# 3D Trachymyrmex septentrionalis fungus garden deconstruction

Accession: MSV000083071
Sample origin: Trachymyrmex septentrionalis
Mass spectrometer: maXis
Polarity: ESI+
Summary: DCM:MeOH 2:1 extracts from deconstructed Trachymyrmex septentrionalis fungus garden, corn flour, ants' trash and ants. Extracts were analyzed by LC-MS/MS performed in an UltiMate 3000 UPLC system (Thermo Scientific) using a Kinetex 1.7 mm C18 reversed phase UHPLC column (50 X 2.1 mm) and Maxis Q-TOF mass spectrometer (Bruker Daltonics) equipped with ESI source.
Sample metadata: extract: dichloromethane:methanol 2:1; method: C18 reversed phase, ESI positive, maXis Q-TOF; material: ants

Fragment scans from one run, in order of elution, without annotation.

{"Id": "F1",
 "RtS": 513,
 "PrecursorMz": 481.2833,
 "x": [481.2817, 256.2967, 228.2717, 479.5318, 284.3358, 283.2616, 228.2296, 466.4863, 338.3789, 429.2586, 479.3358, 310.3438, 441.3151, 438.3500],
 "abundance": [100, 10, 7, 5, 4, 4, 3, 3, 3, 3, 3, 3, 3, 3]}

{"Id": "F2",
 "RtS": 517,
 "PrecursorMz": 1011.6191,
 "x": [1011.6192, 1009.5946, 219.1776, 655.2650, 654.2811, 544.2582, 748.3781, 259.1736, 710.3354, 416.1854, 570.5355, 635.2446, 543.2647, 378.1962],
 "abundance": [100, 12, 5, 2, 2, 1, 1, 1, 1, 1, 1, 1, 1, 1]}

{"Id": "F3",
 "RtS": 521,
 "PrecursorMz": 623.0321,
 "x": [623.0333, 540.0063, 477.9904, 558.0175, 475.9929, 620.7084, 455.9865, 393.9693, 415.9716, 413.9761, 541.0090, 331.9554, 351.9587, 289.9424],
 "abundance": [100, 93, 36, 30, 23, 23, 19, 17, 14, 12, 10, 10, 8, 6]}

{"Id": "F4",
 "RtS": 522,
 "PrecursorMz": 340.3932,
 "x": [340.3931, 338.3412, 184.0739, 296.3271, 180.1768, 208.2085, 125.0019, 142.1228, 254.2789],
 "abundance": [100, 11, 1, 1, 1, 1, 1, 1, 1]}

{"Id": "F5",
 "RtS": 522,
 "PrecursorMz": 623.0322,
 "x": [623.0319, 540.0062, 477.9898, 558.0165, 620.7056, 393.9711, 475.9923, 455.9880, 413.9768, 415.9727, 331.9532, 541.0068, 351.9614, 289.9433],
 "abundance": [100, 99, 37, 33, 25, 22, 22, 21, 13, 13, 11, 10, 8, 6]}

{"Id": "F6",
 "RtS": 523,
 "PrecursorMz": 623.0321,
 "x": [623.0322, 540.0067, 477.9887, 620.7074, 558.0162, 475.9921, 455.9852, 393.9712, 413.9760, 415.9709, 541.0065, 331.9536, 351.9606, 478.9861],
 "abundance": [100, 99, 39, 31, 31, 22, 20, 20, 14, 14, 10, 10, 7, 6]}

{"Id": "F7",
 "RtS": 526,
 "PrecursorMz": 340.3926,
 "x": [340.3927, 338.3410, 184.0755, 180.1738, 149.1303],
 "abundance": [100, 31, 3, 2, 1]}

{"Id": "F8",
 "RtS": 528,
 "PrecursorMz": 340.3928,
 "x": [340.3932, 338.3409, 102.0938, 180.1743],
 "abundance": [100, 41, 2, 2]}

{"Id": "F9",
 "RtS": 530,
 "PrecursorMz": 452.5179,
 "x": [452.5159, 300.3246, 282.3160, 301.3265, 187.0355, 450.3761, 182.1882, 241.1908, 137.1029, 283.2570, 315.1532, 97.0816, 255.2131, 181.0826],
 "abundance": [100, 29, 4, 3, 3, 2, 2, 2, 2, 1, 1, 1, 1, 1]}

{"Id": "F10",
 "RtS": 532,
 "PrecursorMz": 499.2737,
 "x": [499.2744, 496.5425, 207.1964, 496.5820, 191.1765, 135.0820, 497.5432, 206.1870, 190.0331, 497.4035, 175.1453, 283.2583, 158.1513, 215.0882],
 "abundance": [100, 14, 13, 13, 10, 10, 10, 9, 8, 8, 8, 8, 7, 7]}

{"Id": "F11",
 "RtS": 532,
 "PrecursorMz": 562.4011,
 "x": [363.1726, 307.1097, 419.2346, 364.1742, 251.0458, 282.2785, 308.1121, 475.2967, 310.3103, 476.2974, 420.2311, 559.4786, 252.0519],
 "abundance": [100, 54, 40, 25, 16, 13, 13, 10, 9, 8, 8, 6, 5]}

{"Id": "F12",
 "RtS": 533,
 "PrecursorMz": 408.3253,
 "x": [408.3231, 188.1060, 268.1676, 352.3941, 191.1777, 131.0868, 105.0739, 303.2961, 173.0959, 107.0898, 390.3097, 282.3189, 224.1528, 350.2899],
 "abundance": [100, 12, 9, 7, 7, 6, 5, 4, 4, 4, 4, 4, 3, 3]}

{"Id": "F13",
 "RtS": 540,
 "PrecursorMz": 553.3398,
 "x": [497.2787, 550.6113, 551.6227, 551.6025, 296.3293, 498.2786, 297.3346, 534.5962, 268.2698, 441.2118, 298.3407, 356.3802, 267.2678, 282.2782],
 "abundance": [100, 77, 42, 41, 40, 20, 13, 10, 10, 10, 7, 7, 7, 7]}

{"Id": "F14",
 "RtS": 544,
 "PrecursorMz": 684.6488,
 "x": [282.2779, 300.2889, 264.2691, 666.6348, 265.2544, 667.6414, 283.2830, 648.6262, 252.2692, 318.3005, 301.2930, 649.6339, 384.3818, 668.6447],
 "abundance": [100, 45, 42, 41, 19, 19, 18, 13, 10, 9, 7, 6, 6, 5]}

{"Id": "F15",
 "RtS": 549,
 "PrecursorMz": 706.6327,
 "x": [706.6324, 563.5017, 184.0754, 300.3268, 495.2688, 704.5782, 474.3866, 357.0766, 355.0730, 704.4472, 299.0643, 564.5069, 143.1299, 551.3233],
 "abundance": [100, 6, 6, 5, 4, 3, 3, 3, 2, 2, 2, 2, 2, 2]}

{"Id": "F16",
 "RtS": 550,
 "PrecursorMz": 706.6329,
 "x": [706.6318, 703.4319, 236.1500, 563.5015, 564.5049, 704.4530, 184.0733, 474.3855, 495.2664, 607.3923, 300.3194, 704.5980, 663.4430, 472.3626],
 "abundance": [100, 12, 6, 5, 5, 5, 4, 4, 4, 3, 3, 3, 2, 2]}

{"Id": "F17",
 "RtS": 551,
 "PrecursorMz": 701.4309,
 "x": [701.4297, 601.5143, 184.0723, 263.2332],
 "abundance": [100, 1, 1, 1]}

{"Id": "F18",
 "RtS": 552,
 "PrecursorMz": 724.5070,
 "x": [206.1906, 567.3225, 623.3846, 511.2605, 234.2212, 544.5090, 679.4482, 207.1929, 605.3746, 337.2737, 549.3114, 661.4396, 624.3874, 495.2659],
 "abundance": [100, 32, 31, 24, 22, 21, 21, 18, 16, 16, 13, 13, 12, 12]}

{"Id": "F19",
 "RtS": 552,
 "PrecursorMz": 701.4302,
 "x": [701.4307, 603.5382, 601.5030, 563.5073, 601.5289, 184.0773, 265.2517, 317.2071, 355.0750, 699.5845, 339.2961, 341.3057, 162.1373, 155.0100],
 "abundance": [100, 2, 2, 2, 2, 2, 1, 1, 1, 1, 1, 1, 1, 1]}

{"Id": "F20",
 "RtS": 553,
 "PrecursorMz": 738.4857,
 "x": [474.3788, 736.6061, 236.1480, 511.2635, 475.3828, 735.5976, 567.3229, 623.3787, 734.5952, 498.3793, 661.4286, 500.3894, 456.3621, 679.4458],
 "abundance": [100, 87, 59, 42, 40, 37, 35, 33, 27, 25, 21, 21, 19, 16]}

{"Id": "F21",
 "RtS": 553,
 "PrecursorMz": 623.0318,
 "x": [540.0056, 623.0323, 477.9887, 558.0148, 620.7063, 393.9697, 475.9927, 455.9847, 413.9757, 331.9552, 415.9723, 541.0064, 351.9599, 289.9457],
 "abundance": [100, 85, 38, 30, 30, 23, 20, 17, 15, 14, 14, 10, 8, 7]}

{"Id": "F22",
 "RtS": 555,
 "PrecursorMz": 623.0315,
 "x": [540.0048, 623.0316, 477.9899, 620.7065, 558.0146, 475.9923, 393.9708, 455.9872, 415.9718, 413.9763, 331.9530, 541.0076, 351.9588, 289.9431],
 "abundance": [100, 86, 36, 35, 32, 23, 21, 19, 17, 13, 12, 11, 8, 7]}

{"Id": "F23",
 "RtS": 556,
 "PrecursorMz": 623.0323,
 "x": [540.0062, 623.0313, 620.7064, 477.9900, 558.0153, 393.9699, 455.9875, 475.9923, 413.9746, 415.9724, 331.9534, 351.9601, 541.0087, 457.9846],
 "abundance": [100, 92, 39, 38, 34, 30, 24, 23, 14, 14, 13, 10, 9, 7]}

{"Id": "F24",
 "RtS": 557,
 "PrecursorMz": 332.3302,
 "x": [332.3276, 106.0673, 317.3088, 107.0709, 275.1246, 317.2599, 108.0835, 137.1058, 247.2104, 120.0625, 121.0883, 145.1067, 148.1150],
 "abundance": [100, 30, 9, 5, 5, 5, 5, 4, 4, 4, 4, 4, 4]}

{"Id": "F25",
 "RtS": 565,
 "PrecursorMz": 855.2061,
 "x": [855.2017, 283.0189, 359.0249, 355.0718, 357.0693, 299.0622, 356.0663, 361.0244, 362.0300, 373.1015, 301.0588, 358.0665, 300.0581, 286.0098],
 "abundance": [100, 38, 25, 22, 15, 14, 13, 11, 11, 11, 10, 10, 9, 9]}

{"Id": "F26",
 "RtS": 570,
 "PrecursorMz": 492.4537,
 "x": [354.8149, 326.8192, 490.4254, 156.1694, 447.3734, 95.0882, 474.3805, 135.1208, 449.3806, 125.0959, 316.7934, 149.0302, 226.1857, 128.1589],
 "abundance": [100, 54, 47, 40, 39, 38, 37, 37, 37, 36, 36, 35, 34, 34]}

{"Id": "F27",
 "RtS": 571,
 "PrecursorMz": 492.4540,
 "x": [381.8025, 336.8049, 489.3931, 180.1770, 309.8174, 287.8358, 119.0890, 150.1410, 490.3956, 187.1457, 223.1110, 490.3721, 211.1575, 195.1891],
 "abundance": [100, 92, 82, 60, 58, 51, 45, 44, 42, 41, 41, 41, 39, 39]}

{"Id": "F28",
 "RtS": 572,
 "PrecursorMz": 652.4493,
 "x": [495.2650, 551.3284, 439.2024, 496.2669, 607.3883, 383.1382, 552.3317, 440.1995, 608.3898, 497.2736, 649.7397],
 "abundance": [100, 61, 41, 36, 22, 14, 13, 9, 9, 8, 7]}

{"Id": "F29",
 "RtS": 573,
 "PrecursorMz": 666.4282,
 "x": [495.2650, 551.3268, 629.3725, 439.2022, 496.2674, 552.3339, 607.3904, 383.1398, 440.2074, 608.3989, 497.2713],
 "abundance": [100, 46, 40, 36, 30, 17, 17, 9, 7, 6, 5]}

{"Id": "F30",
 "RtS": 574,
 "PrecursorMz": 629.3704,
 "x": [629.3691, 627.5358, 558.4910, 355.0612, 571.5006, 95.0872, 109.1044, 156.1365, 113.0625, 355.2469, 224.0726, 585.5204, 265.1877, 371.1035],
 "abundance": [100, 2, 2, 2, 2, 2, 1, 1, 1, 1, 1, 1, 1, 1]}

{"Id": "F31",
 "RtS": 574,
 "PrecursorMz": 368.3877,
 "x": [368.3867, 366.3748, 366.3994, 112.0738, 237.1083, 256.2604, 254.9888, 248.1360, 287.1935, 112.1120, 284.3343, 130.1481, 221.1079, 153.0545],
 "abundance": [100, 7, 6, 4, 3, 3, 3, 2, 2, 2, 2, 2, 2, 2]}

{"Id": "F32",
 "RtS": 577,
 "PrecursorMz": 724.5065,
 "x": [567.3210, 623.3828, 511.2589, 679.4483, 568.3295, 680.4534, 624.3931, 455.1947, 512.2618, 722.5936, 601.5084, 206.1914, 296.2902, 569.3276],
 "abundance": [100, 88, 85, 74, 31, 31, 26, 21, 14, 12, 11, 11, 9, 9]}

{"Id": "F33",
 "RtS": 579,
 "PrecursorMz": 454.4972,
 "x": [300.3248, 301.3299, 452.5184, 282.3156, 220.2064, 105.0717, 338.3833],
 "abundance": [100, 24, 14, 9, 5, 5, 4]}

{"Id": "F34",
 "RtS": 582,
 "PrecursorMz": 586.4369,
 "x": [474.3134, 418.2506, 530.3721, 475.3187, 362.1867, 586.4385, 531.3799, 419.2458, 427.2499, 428.2560, 584.4980, 265.0778, 363.1845],
 "abundance": [100, 44, 28, 28, 17, 16, 16, 12, 8, 6, 5, 5, 4]}

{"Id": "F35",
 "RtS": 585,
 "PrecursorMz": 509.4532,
 "x": [509.4525, 341.2696, 284.3301, 256.3017, 282.2786, 342.2721],
 "abundance": [100, 2, 2, 1, 1, 1]}

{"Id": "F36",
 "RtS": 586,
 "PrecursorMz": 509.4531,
 "x": [509.4534, 341.2640, 284.3311],
 "abundance": [100, 2, 1]}

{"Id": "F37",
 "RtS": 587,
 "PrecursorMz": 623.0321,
 "x": [623.0313, 540.0051, 477.9878, 558.0176, 620.7061, 455.9868, 393.9698, 475.9934, 413.9736, 415.9746, 541.0001, 351.9586, 331.9537, 125.9936],
 "abundance": [100, 90, 35, 32, 22, 21, 20, 20, 13, 11, 9, 8, 7, 7]}

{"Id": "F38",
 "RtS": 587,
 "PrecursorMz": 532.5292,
 "x": [206.1885, 176.0730, 151.0988, 284.3340, 148.0787, 188.0744, 107.0738, 487.4244, 514.4270, 532.5303, 518.3747, 444.8106, 487.3961, 263.1573],
 "abundance": [100, 44, 43, 29, 27, 25, 22, 18, 18, 18, 16, 16, 15, 15]}

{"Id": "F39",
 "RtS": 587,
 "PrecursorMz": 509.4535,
 "x": [509.4524, 341.2663, 284.3325, 256.3026, 342.2714],
 "abundance": [100, 2, 1, 1, 1]}

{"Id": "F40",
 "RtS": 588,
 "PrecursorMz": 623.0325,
 "x": [540.0054, 623.0358, 477.9878, 558.0161, 475.9934, 620.7038, 415.9739, 393.9664, 455.9887, 331.9538, 541.0133, 413.9756, 289.9435, 457.9843],
 "abundance": [100, 90, 32, 27, 25, 24, 19, 18, 16, 13, 13, 11, 10, 10]}

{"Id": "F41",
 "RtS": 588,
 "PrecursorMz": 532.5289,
 "x": [206.1917, 151.0959, 188.0731, 144.0486, 176.0691, 207.1907, 487.3922, 529.4684, 309.1015, 284.3286, 109.1052, 189.1686, 149.0474, 419.3661],
 "abundance": [100, 49, 39, 38, 34, 31, 22, 19, 16, 15, 13, 13, 12, 12]}

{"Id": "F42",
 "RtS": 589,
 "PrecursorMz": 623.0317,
 "x": [540.0055, 623.0324, 477.9874, 620.7016, 558.0173, 455.9886, 393.9701, 475.9922, 413.9771, 331.9509, 415.9737, 541.0100, 289.9437, 351.9595],
 "abundance": [100, 93, 39, 35, 34, 27, 27, 25, 20, 17, 13, 12, 11, 9]}

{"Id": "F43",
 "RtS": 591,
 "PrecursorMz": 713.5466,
 "x": [433.3057, 713.5432, 434.3111, 710.5841, 474.3790, 497.2791, 711.6049, 437.1971, 236.1484, 472.3718, 461.2001, 149.1304],
 "abundance": [100, 33, 24, 12, 11, 7, 6, 6, 5, 5, 5, 4]}

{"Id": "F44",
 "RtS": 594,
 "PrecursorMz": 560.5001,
 "x": [560.4977, 519.3564, 206.1921, 208.2034, 523.3963, 558.4899, 122.0997, 123.1216, 557.4940, 302.8248, 229.0831, 190.1354, 183.1756, 492.4534],
 "abundance": [100, 13, 8, 7, 7, 6, 6, 6, 6, 6, 6, 5, 5, 5]}

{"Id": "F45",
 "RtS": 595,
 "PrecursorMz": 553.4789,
 "x": [553.4799, 297.2407, 550.6254, 551.6037, 550.5866, 296.3339, 356.3855, 267.2675, 534.6003, 385.2931, 551.5475, 300.2773, 338.3864, 282.2805],
 "abundance": [100, 9, 7, 7, 7, 5, 4, 3, 3, 3, 2, 2, 2, 2]}

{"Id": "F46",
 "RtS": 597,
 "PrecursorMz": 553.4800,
 "x": [553.4792, 550.5912, 551.6031, 297.2386, 551.6403, 296.3307, 356.3940, 272.2956, 385.2899, 534.5990, 551.4469, 511.3873, 323.2394, 147.1187],
 "abundance": [100, 10, 10, 9, 7, 5, 5, 4, 4, 3, 3, 3, 3, 2]}

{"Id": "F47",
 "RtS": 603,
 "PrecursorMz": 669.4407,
 "x": [669.4365, 622.0400, 623.0323, 593.3677, 263.2344, 313.2751, 379.4136, 321.1244, 581.4883, 307.1446, 609.5150, 149.0919, 602.5799, 123.0426],
 "abundance": [100, 21, 9, 8, 6, 6, 6, 5, 5, 5, 5, 5, 5, 5]}

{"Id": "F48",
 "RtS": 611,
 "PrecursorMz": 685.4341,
 "x": [685.4356],
 "abundance": [100]}

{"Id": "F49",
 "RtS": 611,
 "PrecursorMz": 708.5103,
 "x": [495.2650, 551.3281, 607.3899, 663.4528, 552.3314, 608.3930, 496.2688, 664.4553, 439.2032, 553.3313, 609.3971, 665.4595, 440.2070, 497.2691],
 "abundance": [100, 99, 82, 41, 34, 33, 29, 20, 18, 7, 6, 6, 5, 4]}

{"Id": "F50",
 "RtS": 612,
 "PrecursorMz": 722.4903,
 "x": [685.4351, 551.3273, 495.2648, 607.3889, 552.3301, 663.4526, 496.2686, 608.3949, 439.2021, 664.4550, 686.4371],
 "abundance": [100, 40, 37, 26, 14, 12, 12, 11, 6, 6, 5]}

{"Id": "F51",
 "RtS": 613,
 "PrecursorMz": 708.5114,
 "x": [495.2649, 607.3933, 551.3279, 663.4509, 496.2666, 552.3300, 608.3953, 439.2027, 664.4552, 609.3932, 553.3378, 440.2086, 497.2101],
 "abundance": [100, 74, 73, 40, 31, 24, 22, 19, 17, 7, 6, 5, 4]}

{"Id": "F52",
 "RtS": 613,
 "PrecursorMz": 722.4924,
 "x": [685.4368, 551.3275, 495.2677, 607.3931, 663.4479, 552.3300, 496.2685, 608.3892, 439.2057, 686.4497, 497.2723, 664.4527, 553.3311, 440.2072],
 "abundance": [100, 64, 61, 37, 22, 21, 19, 15, 11, 8, 7, 7, 6, 5]}

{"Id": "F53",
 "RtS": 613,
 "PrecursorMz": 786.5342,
 "x": [124.0890, 551.3252, 495.2679, 607.3960, 125.0853, 608.3900, 123.0953, 663.4642, 552.3361, 496.2614, 122.0969, 383.1389, 439.1953, 663.3905],
 "abundance": [100, 46, 39, 32, 27, 27, 20, 14, 12, 11, 8, 5, 5, 5]}

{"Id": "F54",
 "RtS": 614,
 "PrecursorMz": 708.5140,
 "x": [495.2684, 551.3276, 607.3906, 663.4561, 552.3356, 496.2681, 608.3951, 439.2103, 664.4552, 609.3906, 440.2064, 665.4645],
 "abundance": [100, 75, 69, 43, 33, 29, 16, 15, 12, 8, 6, 5]}

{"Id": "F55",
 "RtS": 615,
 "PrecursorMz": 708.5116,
 "x": [495.2650, 551.3271, 607.3892, 663.4531, 608.3940, 552.3303, 496.2670, 664.4556, 439.2018, 553.3353, 609.4001, 497.2679, 665.4547, 440.2031],
 "abundance": [100, 97, 96, 51, 36, 33, 29, 24, 16, 9, 7, 7, 5, 4]}

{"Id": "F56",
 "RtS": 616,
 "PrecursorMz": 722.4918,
 "x": [685.4349, 551.3281, 495.2654, 607.3915, 663.4535, 552.3306, 608.3933, 496.2683, 686.4395, 439.2027, 664.4550],
 "abundance": [100, 30, 29, 22, 12, 11, 10, 9, 5, 5, 5]}

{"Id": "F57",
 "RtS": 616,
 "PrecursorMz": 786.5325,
 "x": [124.0882, 551.3291, 125.0855, 607.3914, 495.2666, 123.0931, 663.4585, 552.3312, 608.3946, 496.2725, 122.0989],
 "abundance": [100, 20, 17, 17, 17, 13, 8, 7, 6, 6, 5]}

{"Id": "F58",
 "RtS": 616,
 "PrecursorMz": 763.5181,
 "x": [101.0726, 102.1292, 164.0102, 621.4852, 98.0740, 97.0756],
 "abundance": [100, 33, 18, 8, 6, 5]}

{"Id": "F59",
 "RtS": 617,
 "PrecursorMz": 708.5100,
 "x": [551.3274, 495.2648, 607.3900, 663.4532, 552.3308, 608.3930, 496.2692, 664.4557, 439.2013, 553.3323, 609.3948, 497.2705, 440.2086],
 "abundance": [100, 98, 85, 41, 38, 36, 30, 20, 17, 9, 8, 5, 5]}

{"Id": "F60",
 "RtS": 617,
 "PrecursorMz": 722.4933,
 "x": [685.4349, 551.3281, 495.2652, 607.3901, 552.3317, 496.2694, 608.3940, 663.4520, 439.2041, 686.4364],
 "abundance": [100, 34, 33, 25, 11, 10, 10, 9, 7, 4]}

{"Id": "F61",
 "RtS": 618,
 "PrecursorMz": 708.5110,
 "x": [495.2660, 551.3290, 607.3910, 663.4559, 496.2678, 552.3323, 608.3930, 439.2042, 664.4573, 553.3335, 609.3973, 440.2045, 665.4609, 497.2720],
 "abundance": [100, 96, 73, 40, 33, 32, 29, 22, 18, 8, 6, 6, 5, 5]}

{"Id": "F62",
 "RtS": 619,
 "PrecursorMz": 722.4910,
 "x": [685.4351, 495.2650, 551.3270, 607.3887, 552.3318, 496.2674, 663.4565, 439.2054, 608.3929, 720.6423, 686.4408, 664.4542],
 "abundance": [100, 42, 36, 29, 14, 11, 10, 8, 8, 7, 6, 5]}

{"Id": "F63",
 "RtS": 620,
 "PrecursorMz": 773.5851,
 "x": [773.5846, 219.1748, 220.1765, 184.0735, 509.3394, 455.2933],
 "abundance": [100, 80, 14, 6, 4, 4]}

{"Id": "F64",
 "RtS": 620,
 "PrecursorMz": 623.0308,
 "x": [540.0069, 623.0295, 477.9878, 620.7059, 558.0173, 455.9862, 413.9785, 475.9868, 415.9706, 393.9675, 285.9541, 289.9460, 287.9512, 300.3297],
 "abundance": [100, 72, 34, 33, 30, 19, 19, 18, 17, 16, 12, 11, 11, 10]}

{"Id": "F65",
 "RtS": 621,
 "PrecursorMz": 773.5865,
 "x": [773.5881, 219.1752, 220.1775, 509.3415, 184.0748, 305.1865],
 "abundance": [100, 78, 14, 8, 3, 3]}

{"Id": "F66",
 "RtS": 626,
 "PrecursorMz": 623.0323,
 "x": [540.0065, 623.0336, 477.9906, 558.0181, 620.7050, 475.9925, 393.9724, 455.9857, 300.3217, 415.9753, 541.0114, 413.9722, 331.9572, 351.9616],
 "abundance": [100, 91, 67, 34, 26, 22, 21, 20, 18, 15, 13, 13, 12, 9]}

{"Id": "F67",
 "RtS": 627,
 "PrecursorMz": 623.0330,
 "x": [623.0334, 540.0040, 620.7037, 558.0151, 477.9894, 415.9763, 475.9918, 300.3251, 331.9522, 455.9945, 393.9724, 413.9767, 301.3301, 541.0193],
 "abundance": [100, 86, 55, 31, 29, 21, 21, 19, 16, 14, 13, 13, 10, 10]}

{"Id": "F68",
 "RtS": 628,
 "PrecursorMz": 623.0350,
 "x": [540.0053, 623.0305, 477.9879, 620.7063, 558.0143, 455.9883, 475.9968, 393.9724, 300.3260, 413.9737, 415.9689, 267.9402, 269.9359, 287.9462],
 "abundance": [100, 74, 44, 37, 37, 27, 23, 18, 15, 13, 12, 11, 11, 10]}

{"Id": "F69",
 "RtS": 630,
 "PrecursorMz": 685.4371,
 "x": [685.4353, 615.4966, 616.4981, 617.4996, 615.4327, 361.2880, 191.0999, 284.1788, 683.4279, 160.0844, 511.4808, 221.1132, 265.2625, 309.1590],
 "abundance": [100, 32, 18, 7, 4, 3, 3, 2, 2, 2, 2, 2, 2, 2]}

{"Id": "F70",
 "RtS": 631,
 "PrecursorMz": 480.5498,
 "x": [480.5468, 282.3202, 181.0879, 352.3906, 478.4542, 98.0998, 378.4083, 260.2505, 189.1709, 117.0703, 478.5331, 226.2156, 118.1226, 147.1232],
 "abundance": [100, 17, 13, 7, 7, 7, 7, 6, 6, 6, 5, 5, 4, 4]}

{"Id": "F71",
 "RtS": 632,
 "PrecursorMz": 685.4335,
 "x": [685.4343, 615.4966, 616.4979, 617.5223, 617.4833, 181.0923, 299.1610, 161.0888, 323.1434, 312.2568, 111.1186, 148.9296],
 "abundance": [100, 65, 39, 5, 4, 4, 3, 3, 3, 3, 3, 3]}

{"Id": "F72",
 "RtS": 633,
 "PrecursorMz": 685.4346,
 "x": [685.4346, 615.4942, 616.4989, 617.5076, 505.3302, 313.2749, 337.2474],
 "abundance": [100, 99, 52, 16, 6, 5, 4]}

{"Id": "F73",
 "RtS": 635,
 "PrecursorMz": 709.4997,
 "x": [641.5112, 642.5119, 551.3300, 495.2651, 607.3914, 474.3773, 643.5137, 663.4550, 472.3705, 475.3772, 552.3369],
 "abundance": [100, 41, 12, 10, 7, 6, 5, 5, 5, 4, 4]}

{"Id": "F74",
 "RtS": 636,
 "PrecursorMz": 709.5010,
 "x": [641.5153, 642.5154, 551.3316, 643.5201, 359.2528, 495.2688, 607.3842, 474.3747, 219.1746, 496.2923, 552.3329],
 "abundance": [100, 42, 10, 10, 8, 8, 7, 7, 5, 4, 4]}

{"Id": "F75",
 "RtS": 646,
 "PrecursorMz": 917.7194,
 "x": [917.7220, 637.4782, 915.6976, 832.6025, 319.2232, 638.4785, 621.4799, 439.2115, 105.0727, 303.2201, 317.1999, 831.5812, 272.2624, 226.9517],
 "abundance": [100, 18, 14, 11, 11, 9, 6, 6, 6, 6, 6, 5, 5, 5]}

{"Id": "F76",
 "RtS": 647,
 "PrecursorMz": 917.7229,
 "x": [917.7175, 637.4841, 319.2261, 915.7029, 597.4877, 621.4857, 784.4769, 638.4837, 600.4925, 320.2210, 621.4518, 253.0715, 598.5012, 915.2241],
 "abundance": [100, 43, 30, 11, 11, 10, 10, 10, 9, 8, 8, 8, 8, 7]}

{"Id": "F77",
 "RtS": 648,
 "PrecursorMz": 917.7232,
 "x": [917.7246, 319.2229, 637.4738, 915.7052, 638.4838, 621.4749, 121.1072, 599.4898, 600.5067, 301.2217, 213.1072, 205.1600, 785.4962, 900.7082],
 "abundance": [100, 24, 19, 12, 11, 8, 8, 6, 5, 5, 5, 4, 4, 4]}

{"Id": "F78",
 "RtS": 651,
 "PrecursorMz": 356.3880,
 "x": [354.4082, 310.3450, 282.3156, 300.3231, 311.3449, 100.1097, 175.0053, 286.3114],
 "abundance": [100, 17, 13, 9, 8, 5, 4, 4]}

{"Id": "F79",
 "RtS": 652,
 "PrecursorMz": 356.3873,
 "x": [354.4082, 310.3421, 311.3521, 268.2976, 198.2226, 356.3862, 254.2773],
 "abundance": [100, 37, 11, 6, 6, 5, 5]}

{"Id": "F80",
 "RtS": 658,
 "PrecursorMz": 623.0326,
 "x": [623.0339, 540.0060, 477.9914, 413.9748, 620.7162, 455.9890, 558.0181, 541.0072, 475.9970, 393.9702, 415.9705, 269.9339, 300.3279, 289.9440],
 "abundance": [100, 91, 38, 29, 28, 26, 25, 24, 21, 18, 17, 17, 14, 12]}

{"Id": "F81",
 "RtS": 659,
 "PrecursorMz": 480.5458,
 "x": [480.5460, 338.3830, 158.1520, 256.2939, 286.3048, 137.1359, 326.2892, 205.1931, 156.1346, 356.3831, 279.1337],
 "abundance": [100, 12, 10, 8, 7, 6, 6, 5, 5, 5, 5]}

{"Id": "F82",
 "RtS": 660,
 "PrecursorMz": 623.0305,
 "x": [540.0060, 623.0290, 477.9827, 620.6986, 558.0164, 393.9691, 475.9917, 413.9763, 455.9795, 300.3275, 415.9710, 331.9573, 478.9929, 351.9554],
 "abundance": [100, 79, 42, 42, 32, 27, 25, 24, 21, 19, 17, 15, 10, 10]}

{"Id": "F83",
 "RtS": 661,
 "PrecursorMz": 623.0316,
 "x": [623.0314, 540.0012, 620.7043, 477.9909, 455.9884, 558.0197, 393.9731, 300.3242, 475.9932, 351.9634, 413.9759, 331.9497, 289.9422, 415.9752],
 "abundance": [100, 84, 46, 39, 37, 31, 26, 26, 23, 20, 16, 16, 14, 14]}

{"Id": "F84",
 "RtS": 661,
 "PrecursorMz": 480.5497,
 "x": [480.5459, 356.3859, 282.3210, 338.3758, 100.1191, 357.3920, 300.3315, 165.0441, 478.8563, 277.1111, 168.1667, 251.1147, 338.3462, 350.3726],
 "abundance": [100, 22, 10, 8, 8, 8, 7, 6, 6, 6, 5, 5, 5, 5]}

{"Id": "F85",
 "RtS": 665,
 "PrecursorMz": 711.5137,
 "x": [643.5254, 644.5193, 474.3780, 236.1505, 645.5252, 331.1833, 219.1790, 245.0943, 237.1580, 475.3874, 646.5250, 709.6336],
 "abundance": [100, 44, 9, 7, 6, 6, 5, 5, 5, 5, 5, 4]}

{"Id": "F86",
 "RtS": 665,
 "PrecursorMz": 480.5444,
 "x": [480.5481, 356.3926, 352.3552, 419.2702, 445.2388, 182.1908, 338.3739, 357.4131, 340.3900, 411.2203, 245.1895, 189.0051, 478.5470, 282.2872],
 "abundance": [100, 28, 18, 7, 7, 6, 6, 5, 5, 5, 5, 5, 5, 5]}

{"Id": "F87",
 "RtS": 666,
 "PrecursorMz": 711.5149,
 "x": [643.5295, 644.5371, 645.5420, 474.3771, 236.1467, 317.2151, 327.2263, 219.1775, 535.5758, 709.2150, 709.5195, 472.3544, 282.2128, 99.0451],
 "abundance": [100, 40, 18, 11, 7, 7, 6, 5, 5, 5, 5, 5, 4, 4]}

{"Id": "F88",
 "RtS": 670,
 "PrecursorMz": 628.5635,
 "x": [628.5630, 355.0659, 225.0575, 253.1003, 285.0051, 431.3479, 213.0092, 167.0648, 265.2084, 232.1822, 121.0903, 589.4129],
 "abundance": [100, 10, 9, 9, 8, 8, 7, 6, 6, 6, 6, 6]}

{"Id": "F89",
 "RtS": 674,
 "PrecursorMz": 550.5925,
 "x": [550.5881, 267.2690, 356.3869, 296.3270, 338.3690, 534.6016, 357.3912, 298.3484, 268.2610, 548.6057, 276.2655, 533.5803, 265.2518, 225.2207],
 "abundance": [100, 24, 19, 17, 8, 7, 7, 7, 6, 5, 5, 5, 4, 4]}

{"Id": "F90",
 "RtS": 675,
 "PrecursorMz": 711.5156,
 "x": [643.5266, 644.5275, 474.3764, 645.5202, 361.2631, 236.1446, 643.4105, 475.3771, 643.4441, 472.3452, 339.2965],
 "abundance": [100, 48, 20, 13, 9, 7, 6, 6, 6, 5, 5]}

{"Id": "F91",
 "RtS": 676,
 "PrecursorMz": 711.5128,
 "x": [643.5295, 644.5316, 645.5269, 474.3746, 236.1476, 472.3657, 339.2925],
 "abundance": [100, 47, 12, 8, 6, 5, 4]}
